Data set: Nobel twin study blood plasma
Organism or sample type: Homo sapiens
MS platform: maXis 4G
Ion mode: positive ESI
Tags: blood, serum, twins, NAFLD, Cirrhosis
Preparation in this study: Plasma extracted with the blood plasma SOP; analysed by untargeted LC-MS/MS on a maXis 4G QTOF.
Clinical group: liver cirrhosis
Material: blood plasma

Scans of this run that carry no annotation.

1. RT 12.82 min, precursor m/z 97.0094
96.060, 37; 97.077, 100

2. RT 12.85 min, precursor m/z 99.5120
79.001, 24; 79.997, 15; 83.012, 7; 88.003, 30; 89.001, 10; 97.010, 100; 98.005, 24

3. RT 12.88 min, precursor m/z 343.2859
97.097, 7; 117.036, 9; 125.000, 7; 175.036, 8; 182.112, 9; 184.071, 100; 184.887, 8; 239.234, 8; 264.269, 26; 265.275, 22; 270.141, 8; 273.186, 11; 302.924, 8; 335.049, 8

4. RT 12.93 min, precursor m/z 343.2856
113.129, 6; 163.100, 6; 183.082, 9; 184.074, 100; 185.068, 6; 197.077, 6; 207.015, 7; 225.096, 7; 256.265, 8; 264.271, 33; 303.086, 7; 313.083, 5; 341.113, 5; 343.289, 7

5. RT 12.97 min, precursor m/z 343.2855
81.018, 14; 89.059, 17; 124.998, 17; 183.062, 17; 184.072, 100; 185.074, 18; 192.001, 16; 202.078, 15; 264.271, 87; 265.272, 45; 283.267, 15; 313.130, 17; 328.096, 18; 341.285, 27

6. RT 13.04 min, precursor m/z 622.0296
109.066, 3; 125.991, 4; 164.958, 4; 201.173, 3; 223.936, 3; 225.933, 4; 229.927, 3; 245.938, 5; 393.971, 6; 477.985, 9; 524.786, 4; 540.001, 15; 620.518, 4; 622.030, 100

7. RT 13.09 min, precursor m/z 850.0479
184.073, 100; 185.077, 7; 227.925, 7; 245.935, 5; 319.933, 4; 675.983, 7; 808.002, 83; 809.002, 21; 810.004, 6; 834.595, 13; 835.618, 4; 836.611, 5; 846.669, 4; 850.043, 19

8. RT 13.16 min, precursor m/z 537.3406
117.088, 5; 145.102, 4; 171.063, 9; 196.073, 4; 205.083, 4; 282.285, 11; 300.016, 4; 303.313, 6; 342.807, 4; 403.278, 5; 485.205, 5; 489.815, 19; 534.210, 5; 537.336, 100

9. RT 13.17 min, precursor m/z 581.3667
80.947, 6; 83.083, 5; 111.041, 5; 115.078, 6; 124.095, 5; 200.107, 5; 215.087, 7; 258.225, 7; 271.152, 6; 495.319, 5; 579.318, 6; 579.470, 5; 579.509, 5; 581.365, 100

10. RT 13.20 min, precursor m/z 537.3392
121.098, 9; 138.058, 6; 204.857, 8; 207.031, 9; 282.280, 20; 283.281, 9; 284.283, 11; 300.076, 6; 314.818, 8; 489.806, 21; 507.817, 10; 516.384, 6; 535.256, 10; 537.343, 100

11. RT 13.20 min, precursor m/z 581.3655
110.106, 5; 138.054, 5; 154.130, 7; 195.099, 7; 213.075, 9; 253.238, 5; 271.150, 5; 283.268, 7; 375.857, 5; 431.305, 7; 579.353, 7; 579.493, 7; 579.571, 6; 581.366, 100

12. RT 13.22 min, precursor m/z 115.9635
92.948, 16; 115.963, 100

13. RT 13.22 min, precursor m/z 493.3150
119.086, 8; 139.036, 4; 180.187, 4; 184.079, 4; 220.878, 4; 237.136, 4; 327.190, 5; 359.375, 4; 375.809, 4; 437.188, 5; 478.344, 4; 489.812, 14; 491.282, 8; 493.315, 100

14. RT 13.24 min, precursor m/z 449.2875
151.146, 7; 165.093, 17; 172.988, 7; 184.071, 11; 187.034, 15; 237.040, 8; 273.113, 7; 275.135, 8; 303.109, 7; 379.201, 8; 430.111, 7; 431.354, 9; 447.384, 15; 449.290, 100

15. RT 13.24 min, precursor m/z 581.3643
80.949, 6; 123.119, 6; 168.154, 8; 181.082, 7; 211.061, 6; 215.120, 7; 233.199, 9; 241.798, 6; 243.113, 6; 253.076, 6; 337.922, 8; 546.490, 9; 562.506, 6; 581.364, 100

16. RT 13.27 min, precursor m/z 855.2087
184.075, 52; 225.045, 11; 266.997, 12; 281.053, 13; 299.062, 16; 305.979, 27; 355.072, 21; 356.070, 26; 357.066, 20; 371.099, 13; 372.102, 24; 373.095, 10; 445.127, 20; 855.204, 100

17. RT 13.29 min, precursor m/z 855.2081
184.074, 39; 223.065, 22; 225.042, 18; 266.999, 16; 281.052, 21; 285.008, 21; 297.081, 18; 299.062, 39; 355.067, 30; 356.072, 20; 359.028, 17; 371.100, 26; 372.104, 19; 855.206, 100

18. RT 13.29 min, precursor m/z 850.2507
184.071, 100; 207.032, 36; 223.062, 50; 225.043, 75; 281.049, 41; 299.064, 76; 355.068, 94; 356.070, 48; 359.021, 39; 371.103, 96; 372.099, 58; 429.086, 56; 445.121, 98; 808.004, 99

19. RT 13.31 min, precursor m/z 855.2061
149.042, 13; 184.074, 63; 223.063, 17; 281.053, 14; 282.050, 13; 285.009, 13; 305.978, 22; 355.072, 42; 356.064, 15; 357.065, 15; 371.102, 36; 372.099, 23; 447.119, 14; 855.205, 100

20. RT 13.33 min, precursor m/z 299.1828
141.083, 8; 146.071, 8; 152.952, 7; 160.092, 11; 162.907, 7; 214.096, 6; 253.901, 7; 265.073, 9; 299.182, 100

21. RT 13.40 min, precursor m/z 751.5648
86.096, 3; 124.999, 11; 146.982, 3; 184.073, 100; 185.076, 4; 361.269, 3; 568.508, 4; 569.519, 3; 609.522, 15; 610.526, 5; 692.498, 3; 749.518, 2; 749.594, 3; 751.574, 10

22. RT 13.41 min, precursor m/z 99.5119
74.978, 13; 78.999, 10; 82.066, 10; 88.003, 50; 88.997, 7; 97.009, 100

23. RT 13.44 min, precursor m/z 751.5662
83.083, 2; 121.098, 2; 124.999, 9; 146.985, 3; 184.074, 100; 185.074, 8; 365.277, 2; 568.508, 4; 609.522, 8; 610.524, 4; 693.505, 3; 707.506, 2; 748.532, 2; 751.565, 11

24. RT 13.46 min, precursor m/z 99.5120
88.005, 100; 97.009, 84

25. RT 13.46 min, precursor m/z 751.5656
85.101, 3; 86.098, 3; 124.999, 3; 146.983, 3; 184.072, 100; 185.075, 5; 364.268, 4; 385.286, 4; 568.518, 5; 609.523, 16; 610.528, 5; 748.532, 3; 749.592, 3; 751.567, 11

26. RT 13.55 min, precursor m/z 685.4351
95.048, 7; 101.073, 8; 149.041, 14; 151.058, 6; 161.135, 13; 279.154, 7; 311.305, 9; 329.333, 8; 369.354, 27; 384.139, 11; 446.208, 6; 546.457, 9; 683.522, 8; 685.436, 100

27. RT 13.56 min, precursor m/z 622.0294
227.937, 9; 236.235, 15; 254.242, 9; 264.269, 38; 265.274, 10; 282.285, 11; 290.925, 12; 351.967, 8; 393.968, 10; 477.992, 11; 540.010, 15; 604.599, 18; 605.612, 24; 622.031, 100

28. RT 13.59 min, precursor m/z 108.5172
93.043, 28; 106.012, 100

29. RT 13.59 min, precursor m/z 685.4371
81.995, 4; 82.946, 5; 101.069, 5; 109.102, 4; 119.087, 4; 165.161, 4; 173.128, 5; 175.147, 6; 184.072, 6; 188.939, 5; 287.278, 5; 338.247, 4; 369.352, 16; 685.434, 100

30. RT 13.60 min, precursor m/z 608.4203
146.067, 15; 195.100, 15; 197.120, 19; 235.088, 21; 241.081, 13; 261.222, 15; 271.081, 13; 320.150, 15; 383.023, 13; 388.074, 15; 528.657, 13; 583.752, 14; 605.432, 24; 608.420, 100

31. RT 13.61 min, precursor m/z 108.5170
79.000, 100; 88.002, 74; 91.936, 56; 97.008, 84

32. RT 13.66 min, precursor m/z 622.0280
205.111, 5; 207.987, 8; 225.927, 11; 236.235, 14; 237.237, 6; 246.921, 6; 254.253, 7; 264.266, 23; 282.281, 10; 290.926, 6; 351.970, 7; 395.972, 5; 540.013, 11; 622.028, 100

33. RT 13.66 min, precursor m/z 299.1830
80.948, 26; 99.080, 15; 152.834, 19; 162.908, 15; 184.890, 19; 209.955, 15; 225.095, 11; 237.104, 12; 251.886, 11; 253.175, 21; 280.278, 15; 283.030, 18; 297.183, 11; 299.184, 100

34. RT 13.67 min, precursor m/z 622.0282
165.946, 9; 170.037, 8; 185.952, 12; 236.240, 18; 245.934, 8; 264.267, 31; 282.281, 11; 331.956, 8; 333.951, 8; 393.968, 8; 540.009, 19; 604.606, 21; 619.358, 9; 622.025, 100

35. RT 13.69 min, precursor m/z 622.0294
190.900, 6; 236.239, 6; 241.932, 7; 264.271, 23; 274.927, 6; 287.945, 7; 393.987, 7; 395.964, 9; 455.991, 7; 540.013, 10; 602.583, 7; 604.593, 12; 605.594, 8; 622.031, 100

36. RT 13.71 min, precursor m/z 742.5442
95.088, 5; 121.101, 6; 124.999, 8; 164.010, 4; 184.073, 100; 185.080, 7; 247.240, 8; 463.223, 8; 598.482, 5; 601.519, 29; 602.518, 14; 703.133, 6; 739.500, 6; 742.549, 21

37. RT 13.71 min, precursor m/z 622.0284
263.253, 7; 264.269, 9; 265.270, 5; 267.939, 7; 268.266, 5; 303.130, 5; 455.992, 6; 540.032, 7; 583.455, 6; 583.487, 6; 602.596, 13; 604.630, 5; 618.604, 6; 622.028, 100

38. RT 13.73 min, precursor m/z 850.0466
86.095, 15; 124.999, 16; 184.074, 54; 236.967, 13; 305.983, 12; 391.927, 15; 451.004, 12; 655.982, 13; 675.983, 13; 794.502, 20; 808.005, 100; 846.646, 53; 847.633, 33; 848.483, 12

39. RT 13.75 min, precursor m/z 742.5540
91.053, 3; 125.000, 6; 164.008, 4; 173.134, 3; 184.074, 100; 185.075, 10; 206.887, 3; 309.294, 7; 584.581, 4; 601.517, 23; 739.511, 4; 740.435, 4; 740.535, 7; 742.554, 16

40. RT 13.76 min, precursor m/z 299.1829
151.153, 7; 180.919, 14; 195.104, 8; 214.097, 7; 223.202, 8; 233.945, 10; 239.005, 7; 245.150, 8; 251.954, 6; 253.053, 7; 253.106, 8; 253.183, 25; 282.231, 9; 299.186, 100

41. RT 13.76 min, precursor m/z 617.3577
163.113, 29; 219.173, 41; 259.172, 25; 262.254, 33; 289.945, 15; 290.932, 13; 336.129, 21; 475.980, 14; 481.265, 14; 590.831, 14; 603.595, 21; 615.498, 13; 615.550, 16; 617.357, 100

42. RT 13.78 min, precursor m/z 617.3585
123.079, 20; 204.967, 19; 219.177, 56; 224.061, 18; 259.170, 31; 272.813, 19; 306.266, 20; 336.121, 20; 355.855, 25; 423.091, 19; 540.012, 25; 611.842, 20; 615.575, 44; 617.353, 100

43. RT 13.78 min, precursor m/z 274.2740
87.976, 9; 100.075, 6; 124.085, 7; 135.974, 6; 175.125, 6; 190.110, 5; 193.112, 3; 216.072, 4; 227.073, 6; 256.262, 11; 271.024, 2; 272.284, 3; 274.275, 100

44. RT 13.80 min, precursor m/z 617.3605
190.983, 38; 219.174, 41; 262.257, 94; 269.929, 53; 284.074, 47; 331.957, 39; 340.368, 49; 352.950, 39; 373.993, 52; 377.228, 40; 429.187, 39; 602.592, 57; 615.267, 40; 615.587, 100

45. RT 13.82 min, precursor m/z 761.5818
86.096, 2; 101.070, 4; 125.001, 7; 184.073, 100; 185.076, 13; 186.079, 4; 391.212, 2; 643.529, 2; 757.557, 3; 757.633, 2; 758.221, 2; 758.568, 14; 759.571, 9; 759.630, 2

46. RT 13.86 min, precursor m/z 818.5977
124.998, 3; 146.980, 11; 184.074, 100; 185.072, 14; 391.216, 4; 568.501, 4; 751.565, 4; 758.532, 3; 814.616, 5; 814.703, 4; 815.630, 8; 815.700, 8; 816.589, 11; 818.603, 8

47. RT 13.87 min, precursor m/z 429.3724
80.947, 27; 109.029, 15; 151.092, 21; 163.117, 29; 165.090, 47; 177.088, 28; 178.094, 23; 184.075, 19; 195.975, 18; 198.934, 24; 367.208, 17; 411.365, 17; 427.292, 30; 429.375, 100

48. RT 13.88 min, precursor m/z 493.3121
80.949, 18; 168.096, 15; 172.857, 13; 184.885, 18; 205.041, 19; 215.791, 12; 264.853, 15; 267.120, 14; 318.788, 12; 435.187, 13; 473.515, 13; 489.815, 20; 491.319, 14; 493.309, 100

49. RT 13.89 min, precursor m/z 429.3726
142.903, 17; 151.068, 22; 158.954, 15; 166.094, 44; 177.090, 17; 184.073, 23; 187.012, 16; 191.101, 16; 361.157, 15; 383.333, 15; 406.776, 17; 419.781, 23; 427.301, 26; 429.378, 100

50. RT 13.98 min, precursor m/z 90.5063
87.902, 85; 88.005, 100

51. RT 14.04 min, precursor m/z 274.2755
80.947, 4; 106.087, 10; 122.081, 4; 138.087, 5; 140.894, 4; 161.105, 5; 175.107, 4; 176.059, 4; 215.999, 7; 253.854, 4; 254.254, 6; 255.265, 6; 256.262, 10; 274.274, 100

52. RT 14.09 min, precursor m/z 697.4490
80.945, 27; 133.978, 10; 184.074, 100; 190.899, 16; 259.250, 10; 313.097, 9; 369.343, 11; 405.203, 11; 429.748, 10; 455.288, 10; 477.000, 13; 639.501, 40; 694.570, 14; 695.034, 11

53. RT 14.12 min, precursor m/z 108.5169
99.511, 100

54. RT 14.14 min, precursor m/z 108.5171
85.570, 66; 88.006, 100; 99.508, 83; 108.518, 79

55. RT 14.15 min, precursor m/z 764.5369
101.068, 23; 124.997, 15; 146.983, 5; 184.072, 100; 185.077, 9; 527.266, 6; 625.516, 5; 627.538, 6; 641.518, 5; 647.545, 5; 760.582, 13; 760.642, 7; 761.581, 11; 762.605, 5

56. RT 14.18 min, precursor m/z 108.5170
99.512, 100

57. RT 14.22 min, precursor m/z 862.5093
86.095, 35; 184.074, 50; 323.148, 31; 542.498, 25; 559.520, 53; 621.484, 49; 622.493, 41; 625.517, 27; 673.767, 29; 725.557, 39; 796.522, 24; 802.546, 32; 804.545, 33; 862.505, 100

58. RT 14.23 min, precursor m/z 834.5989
124.998, 7; 146.982, 43; 184.073, 100; 185.079, 9; 649.520, 7; 650.578, 16; 651.529, 15; 651.572, 8; 652.599, 7; 653.590, 8; 775.529, 8; 831.625, 11; 832.584, 45; 834.594, 85

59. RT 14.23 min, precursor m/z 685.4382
90.975, 26; 123.115, 19; 135.057, 20; 170.025, 16; 184.076, 31; 239.071, 21; 241.193, 17; 316.957, 17; 317.205, 25; 360.025, 16; 368.131, 18; 519.519, 17; 559.512, 100; 682.599, 17

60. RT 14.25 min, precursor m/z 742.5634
83.085, 5; 146.985, 9; 184.074, 100; 185.027, 5; 185.078, 9; 219.106, 5; 371.074, 6; 383.789, 6; 559.519, 10; 593.457, 5; 601.515, 18; 602.515, 8; 605.482, 9; 740.528, 7

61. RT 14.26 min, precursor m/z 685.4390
80.947, 18; 104.991, 18; 109.103, 14; 147.114, 15; 149.054, 15; 169.085, 15; 174.053, 16; 278.807, 15; 342.786, 18; 373.135, 14; 388.249, 14; 508.146, 18; 559.532, 18; 685.439, 100

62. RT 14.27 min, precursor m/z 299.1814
82.050, 4; 96.917, 3; 158.960, 4; 159.080, 3; 162.104, 5; 162.907, 3; 184.886, 4; 213.139, 4; 253.173, 10; 262.963, 8; 282.296, 4; 284.107, 4; 297.309, 3; 299.184, 100

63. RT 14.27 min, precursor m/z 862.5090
146.979, 46; 164.996, 33; 184.073, 45; 466.239, 25; 621.487, 73; 623.493, 29; 745.472, 45; 746.486, 29; 749.503, 32; 800.550, 35; 804.552, 56; 805.560, 34; 859.560, 26; 862.504, 100

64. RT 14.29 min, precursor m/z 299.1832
80.944, 6; 90.973, 8; 118.986, 6; 124.089, 7; 162.103, 8; 163.122, 7; 184.893, 11; 201.095, 7; 254.284, 7; 257.121, 8; 274.977, 7; 279.247, 10; 297.152, 6; 299.181, 100

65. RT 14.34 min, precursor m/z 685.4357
384.144, 1; 664.451, 1; 685.436, 100

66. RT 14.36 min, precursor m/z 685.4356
665.460, 1; 685.436, 100

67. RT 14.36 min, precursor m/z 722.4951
184.071, 3; 327.081, 4; 383.139, 5; 439.202, 5; 495.265, 9; 496.267, 3; 542.491, 3; 551.330, 7; 607.394, 5; 663.454, 16; 664.458, 5; 685.438, 100; 686.440, 35; 687.443, 4

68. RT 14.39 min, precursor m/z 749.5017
83.059, 19; 86.097, 11; 87.055, 100; 146.983, 9; 164.008, 9; 184.070, 20; 361.278, 15; 383.143, 9; 390.278, 9; 568.500, 12; 663.453, 7; 685.431, 21; 686.427, 17; 687.443, 9

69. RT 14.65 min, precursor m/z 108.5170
75.946, 13; 78.999, 25; 79.995, 34; 87.004, 23; 88.002, 88; 97.012, 66; 97.999, 38; 98.016, 77; 99.013, 35; 100.017, 25; 104.012, 23; 106.014, 100

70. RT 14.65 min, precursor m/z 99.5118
78.998, 17; 79.996, 6; 83.996, 7; 84.944, 1; 88.004, 65; 89.001, 10; 93.000, 1; 97.009, 100; 98.006, 21

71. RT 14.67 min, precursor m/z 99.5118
78.998, 15; 79.997, 3; 83.996, 4; 84.945, 1; 84.994, 2; 88.004, 63; 89.002, 11; 93.002, 2; 97.009, 100; 98.006, 19

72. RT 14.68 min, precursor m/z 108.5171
77.003, 2; 79.026, 2; 87.008, 4; 88.004, 28; 90.942, 9; 95.924, 5; 97.009, 31; 98.013, 100; 100.012, 4; 101.014, 5; 104.997, 6; 106.015, 24

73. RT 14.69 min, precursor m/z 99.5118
78.998, 17; 79.996, 5; 83.996, 3; 84.991, 2; 88.004, 65; 88.114, 2; 89.001, 10; 91.979, 2; 92.948, 2; 96.008, 2; 96.033, 2; 96.988, 1; 97.009, 100; 98.005, 16

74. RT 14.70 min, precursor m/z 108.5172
86.007, 59; 87.006, 98; 89.003, 18; 94.027, 27; 97.009, 98; 97.031, 39; 98.013, 100; 100.015, 32; 105.020, 23; 106.014, 43; 106.032, 26; 107.012, 27

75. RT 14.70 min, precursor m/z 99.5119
79.000, 14; 79.016, 4; 83.994, 5; 88.004, 55; 89.002, 19; 90.945, 3; 97.009, 100; 98.006, 26

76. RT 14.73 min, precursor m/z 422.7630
180.959, 7; 184.072, 10; 216.979, 12; 249.074, 7; 250.945, 10; 331.212, 10; 343.195, 13; 346.893, 7; 367.197, 100; 368.201, 21; 389.253, 8; 419.261, 7; 420.815, 8; 422.767, 15

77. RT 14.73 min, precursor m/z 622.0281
227.929, 9; 243.948, 5; 269.938, 5; 271.934, 5; 289.943, 5; 290.929, 6; 371.965, 5; 391.974, 5; 393.969, 6; 413.973, 5; 477.994, 5; 539.999, 13; 570.654, 5; 622.029, 100

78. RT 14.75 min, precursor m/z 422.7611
124.999, 18; 136.931, 19; 162.944, 18; 163.015, 27; 184.072, 24; 313.203, 21; 343.194, 41; 351.813, 20; 361.203, 43; 367.193, 100; 368.199, 49; 371.262, 29; 372.260, 19; 381.280, 29

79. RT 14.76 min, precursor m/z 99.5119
78.999, 24; 79.018, 18; 83.996, 7; 85.021, 9; 87.004, 43; 88.004, 32; 88.024, 6; 89.001, 12; 90.904, 8; 94.030, 7; 96.010, 14; 96.032, 5; 97.009, 100

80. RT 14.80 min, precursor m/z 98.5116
77.997, 36; 78.998, 9; 87.003, 83; 88.003, 27; 96.010, 100; 96.034, 14; 97.010, 8

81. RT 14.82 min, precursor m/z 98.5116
77.998, 18; 86.988, 12; 87.004, 55; 88.002, 35; 88.023, 12; 90.947, 9; 96.009, 100; 96.034, 49; 97.007, 45

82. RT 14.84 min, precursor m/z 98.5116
77.997, 2; 79.002, 7; 82.021, 6; 85.022, 3; 87.004, 55; 88.005, 6; 93.003, 9; 95.007, 11; 96.010, 100; 96.033, 8; 97.010, 40

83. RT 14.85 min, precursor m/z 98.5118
76.016, 8; 77.998, 15; 78.023, 9; 79.020, 8; 82.998, 13; 87.003, 88; 87.051, 3; 88.002, 7; 88.954, 6; 90.947, 10; 96.008, 100; 96.032, 13; 97.006, 7

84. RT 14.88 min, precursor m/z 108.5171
77.981, 4; 77.999, 27; 82.995, 7; 87.003, 100; 87.028, 3; 89.013, 4; 94.008, 3; 95.010, 4; 95.984, 4; 96.009, 62; 96.031, 3; 97.951, 3; 98.012, 3; 105.014, 3

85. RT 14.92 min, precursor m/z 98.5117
77.998, 32; 78.024, 2; 78.109, 2; 79.017, 2; 82.996, 12; 86.006, 7; 86.894, 2; 87.003, 98; 88.003, 11; 90.946, 2; 95.987, 2; 96.009, 100; 96.033, 3; 97.011, 3

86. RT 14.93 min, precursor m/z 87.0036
77.003, 59; 87.005, 100

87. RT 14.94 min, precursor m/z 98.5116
77.002, 1; 77.998, 18; 78.021, 2; 81.937, 1; 81.966, 2; 82.996, 10; 86.959, 1; 87.004, 100; 87.048, 1; 88.004, 4; 90.080, 1; 90.947, 3; 96.009, 81; 96.090, 2

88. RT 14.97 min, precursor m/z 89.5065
77.999, 31; 79.018, 2; 81.937, 14; 82.936, 2; 82.996, 6; 85.878, 2; 85.996, 3; 86.009, 3; 87.003, 100; 88.001, 2

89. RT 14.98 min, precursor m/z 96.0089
77.000, 6; 77.939, 1; 77.998, 13; 79.943, 2; 80.979, 2; 81.934, 1; 81.999, 3; 82.996, 7; 86.007, 7; 87.003, 100; 89.936, 1; 90.946, 1; 96.009, 22

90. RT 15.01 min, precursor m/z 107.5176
77.999, 28; 81.937, 5; 82.998, 6; 86.006, 26; 87.004, 100; 88.005, 5; 88.931, 15; 95.011, 4; 96.009, 56; 97.931, 13; 98.011, 5; 99.012, 7; 99.948, 5; 105.934, 21
